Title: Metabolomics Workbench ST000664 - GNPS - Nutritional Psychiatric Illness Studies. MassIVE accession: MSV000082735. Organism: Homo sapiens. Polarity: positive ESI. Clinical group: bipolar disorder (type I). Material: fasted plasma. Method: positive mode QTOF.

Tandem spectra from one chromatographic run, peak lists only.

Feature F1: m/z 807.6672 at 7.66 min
184.0737; 22
185.0797; 3
624.4882; 2
624.5706; 12
748.4886; 2
748.5717; 25
749.6220; 100

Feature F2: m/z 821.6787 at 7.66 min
638.5829; 58
762.5746; 100
763.6053; 8
819.0243; 2

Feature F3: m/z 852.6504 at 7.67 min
184.0737; 76
185.0767; 9
186.0772; 4
577.5131; 5
669.5916; 8
711.5197; 7
770.5917; 9
770.6217; 9
792.5428; 14
792.5755; 5
793.5209; 7
793.5732; 22
793.6238; 7
794.5984; 100
794.6446; 14
822.6267; 6
825.6724; 8
849.8866; 6

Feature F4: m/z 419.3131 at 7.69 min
57.0769; 4
71.0891; 4
85.1029; 2
127.1494; 7
149.0255; 11
149.0412; 5
162.9475; 13
180.9545; 2
184.0699; 1
184.0750; 2
222.0345; 4
262.2514; 6
262.2682; 2
293.1711; 1
298.9623; 4
299.0245; 5
314.9902; 17
321.3303; 2
328.2266; 3
392.3103; 1
401.2330; 1
402.3348; 3
410.3046; 11
419.3127; 100

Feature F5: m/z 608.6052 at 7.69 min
59.0622; 16
89.0615; 3
217.0170; 13
250.2582; 6
297.3028; 9
328.0643; 26
337.2782; 7
383.1454; 3
439.1890; 11
440.2053; 30
440.2336; 4
495.2591; 36
495.2769; 12
496.2385; 12
496.2720; 59
551.3061; 12
552.3040; 8
552.3287; 71
552.3580; 17
573.4731; 8
573.5052; 4
590.5883; 41
591.3727; 13
608.6099; 100

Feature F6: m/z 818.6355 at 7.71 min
184.0730; 17
759.5199; 3
759.5682; 2
760.5808; 100
818.6387; 62

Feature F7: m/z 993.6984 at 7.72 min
184.0731; 13
799.6634; 100
933.6287; 14

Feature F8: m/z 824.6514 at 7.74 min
184.0728; 18
652.5981; 2
776.5929; 3
813.6802; 8
824.6482; 100

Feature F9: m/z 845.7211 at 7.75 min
184.0734; 21
787.6642; 100
845.7183; 14

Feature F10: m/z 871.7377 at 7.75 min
184.0735; 19
813.6799; 100
871.7357; 12

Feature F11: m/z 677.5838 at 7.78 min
59.0637; 39
579.5380; 28
675.4424; 5
677.5886; 100

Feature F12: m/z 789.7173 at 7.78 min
125.0008; 3
184.0745; 100
185.0773; 39
186.0788; 15
771.6642; 8
787.1392; 5

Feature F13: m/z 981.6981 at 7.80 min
184.0734; 15
787.6664; 100
981.6931; 19

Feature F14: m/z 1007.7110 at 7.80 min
184.0737; 14
813.6823; 100
1007.7055; 22

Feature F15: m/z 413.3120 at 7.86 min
146.8688; 5
148.8886; 12
162.9472; 13
180.9517; 3
184.0748; 4
190.9366; 4
219.0257; 2
222.0210; 2
232.9827; 87
250.9962; 11
264.2781; 6
268.9865; 2
293.0039; 100
311.0148; 13
353.0274; 11
353.0517; 3
396.3705; 2
396.4885; 2
404.3043; 15
413.3101; 88

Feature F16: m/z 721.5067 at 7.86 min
59.0634; 4
184.0758; 2
185.0757; 1
195.0435; 1
527.3253; 1
580.5389; 21
719.2206; 1
719.2709; 2
721.5056; 100

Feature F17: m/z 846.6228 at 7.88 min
184.0736; 19
185.0764; 2
663.5657; 3
684.6476; 3
787.5569; 18
787.6658; 7
788.5784; 4
788.6656; 100
846.6347; 85

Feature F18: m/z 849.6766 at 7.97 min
184.0742; 2
666.6115; 10
790.6057; 21
791.6486; 4
846.9336; 1
849.6765; 100

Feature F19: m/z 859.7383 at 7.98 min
184.0741; 17
801.6826; 100
859.7330; 15

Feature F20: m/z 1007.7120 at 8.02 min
184.0737; 12
617.5085; 2
710.5791; 3
813.6829; 100
1007.7089; 22

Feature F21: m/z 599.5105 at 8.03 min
59.0624; 21
217.0373; 2
231.1022; 2
264.2661; 8
265.2627; 3
299.2522; 4
313.2688; 6
325.2719; 2
325.2788; 6
326.2798; 3
339.3036; 7
389.0906; 2
564.5028; 17
590.8679; 5
599.5180; 100

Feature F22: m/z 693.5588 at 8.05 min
236.2435; 1
264.2722; 1
295.1946; 5
313.2082; 1
321.2086; 20
339.2179; 3
377.2381; 6
395.2431; 1
576.5715; 5
577.4520; 1
591.4625; 1
594.5773; 1
633.4702; 35
691.3098; 2
693.5561; 100

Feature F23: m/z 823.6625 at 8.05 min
640.5988; 14
764.5895; 28
821.0262; 1
823.6621; 100

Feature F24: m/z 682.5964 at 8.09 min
59.0633; 2
62.0632; 1
70.0703; 1
88.0768; 23
135.1208; 1
163.1494; 1
236.2381; 1
237.2376; 2
265.2499; 1
280.2579; 1
316.2897; 2
339.2982; 1
441.2088; 2
496.2583; 1
496.2829; 2
497.2680; 3
497.2916; 1
552.3195; 6
553.3154; 1
553.3394; 1
577.5722; 9
603.5320; 2
609.3869; 4
609.4058; 2
628.5857; 1
646.5893; 2
646.6125; 3
646.6290; 1
664.6180; 9
664.6398; 6
665.4608; 24
665.5030; 1
682.6002; 100

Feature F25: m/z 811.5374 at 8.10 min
184.0730; 27
185.0769; 2
217.0183; 39
262.2527; 8
263.2544; 5
613.6032; 8
617.5070; 100
628.5923; 3
630.6125; 3
631.6178; 25
649.6228; 4
752.5110; 2
752.5876; 5
793.6714; 58

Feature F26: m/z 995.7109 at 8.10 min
184.0737; 12
801.6826; 100
995.7095; 27

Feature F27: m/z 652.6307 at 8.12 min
59.0631; 14
236.2380; 1
263.2241; 1
337.2730; 2
339.2897; 1
353.2892; 1
355.2807; 4
355.3221; 1
379.2758; 1
379.2922; 1
381.3015; 1
407.3174; 2
409.3337; 1
519.4337; 1
535.5613; 1
547.4576; 4
575.4952; 2
575.5270; 1
576.5646; 1
576.5845; 1
576.6011; 1
616.6052; 1
617.5307; 1
617.5577; 5
634.6096; 3
635.3708; 1
635.3876; 2
635.5594; 1
643.5384; 2
650.4809; 1
652.6343; 100

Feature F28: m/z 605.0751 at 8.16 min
217.0180; 100
271.2066; 2
279.1140; 5
411.0466; 81
605.0813; 5

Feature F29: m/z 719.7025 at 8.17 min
250.2540; 2
262.2533; 26
280.2662; 5
319.1898; 2
321.2080; 18
339.2259; 2
377.2415; 2
584.5746; 9
602.5833; 100
620.5956; 29
659.4888; 24
719.6949; 21

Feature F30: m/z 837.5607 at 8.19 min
184.0741; 2
217.0185; 16
642.5822; 2
643.5238; 85
654.6139; 47
778.6066; 100
837.5610; 32

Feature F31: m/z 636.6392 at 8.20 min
59.0625; 15
262.2530; 4
264.2668; 14
296.3031; 1
297.2325; 1
313.2673; 1
319.2872; 1
337.2749; 11
337.3005; 1
339.2891; 10
341.3074; 1
430.3716; 1
430.4031; 1
600.5988; 1
600.6226; 2
601.5088; 11
601.5310; 11
618.5616; 1
618.5939; 8
618.6205; 24
619.3596; 1
619.4960; 2
619.5236; 1
619.5422; 7
636.6342; 100

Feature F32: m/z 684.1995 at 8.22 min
73.0514; 1
147.0668; 1
207.0304; 3
221.0825; 5
223.0687; 1
266.9991; 4
267.0241; 1
281.0536; 5
295.1054; 2
299.2067; 1
324.9878; 1
341.0165; 17
355.0685; 9
369.3517; 1
400.9692; 1
400.9873; 1
411.3192; 1
429.0886; 28
445.1395; 1
489.0599; 2
643.2929; 1
649.5877; 1
654.3543; 1
667.1567; 1
667.5925; 1
684.2000; 100

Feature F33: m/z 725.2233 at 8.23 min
59.0636; 12
195.0335; 21
324.9064; 4
411.0359; 4
426.9809; 3
427.0113; 25
427.0354; 4
445.0150; 5
445.0244; 7
448.9881; 6
473.0644; 2
603.0268; 23
621.0360; 100
643.5101; 21
643.5413; 25
643.5716; 6
643.5829; 6
664.9969; 31
665.0368; 6
665.4927; 14
666.4852; 2
667.3973; 3

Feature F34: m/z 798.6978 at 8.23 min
250.2527; 6
264.2686; 21
282.2786; 2
411.0477; 3
588.6053; 2
600.6035; 15
602.6250; 2
618.6161; 49
636.6268; 6
739.5601; 3
780.6693; 100

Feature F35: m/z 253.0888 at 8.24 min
59.0635; 41
88.9389; 3
114.9530; 3
116.9689; 70
134.9790; 7
152.9885; 3
195.0370; 100
253.0904; 9

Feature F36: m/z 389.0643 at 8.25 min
116.9686; 29
134.9786; 4
195.0360; 100
371.0542; 22
389.0659; 7

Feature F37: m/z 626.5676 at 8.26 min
296.2925; 9
313.2757; 5
325.2732; 2
327.2883; 29
339.2891; 30
341.3060; 2
353.3040; 6
591.5304; 100
609.5559; 7
609.5921; 4
626.5737; 26

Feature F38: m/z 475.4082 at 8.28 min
107.0453; 14
149.0524; 5
149.0627; 20
163.1166; 5
167.0742; 21
419.2397; 75
419.3604; 100

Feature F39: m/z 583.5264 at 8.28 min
114.9519; 9
116.9674; 23
195.0348; 91
299.2523; 7
313.2772; 5
371.0273; 8
371.0583; 100
371.0808; 5
372.0611; 8
389.0708; 54
565.4849; 5
565.5133; 75
565.5499; 22

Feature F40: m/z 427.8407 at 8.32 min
67.0569; 6
86.1003; 3
93.0679; 3
104.1087; 4
118.9197; 3
118.9257; 9
136.9319; 7
162.9454; 71
166.0599; 9
180.9612; 4
184.0730; 8
222.0154; 21
222.0421; 7
223.0211; 3
240.0267; 8
244.1378; 8
264.2691; 40
264.2828; 11
265.2733; 9
295.2203; 11
295.7079; 6
307.9818; 6
308.2097; 6
308.7104; 3
369.3916; 7
418.3194; 25
418.8230; 100
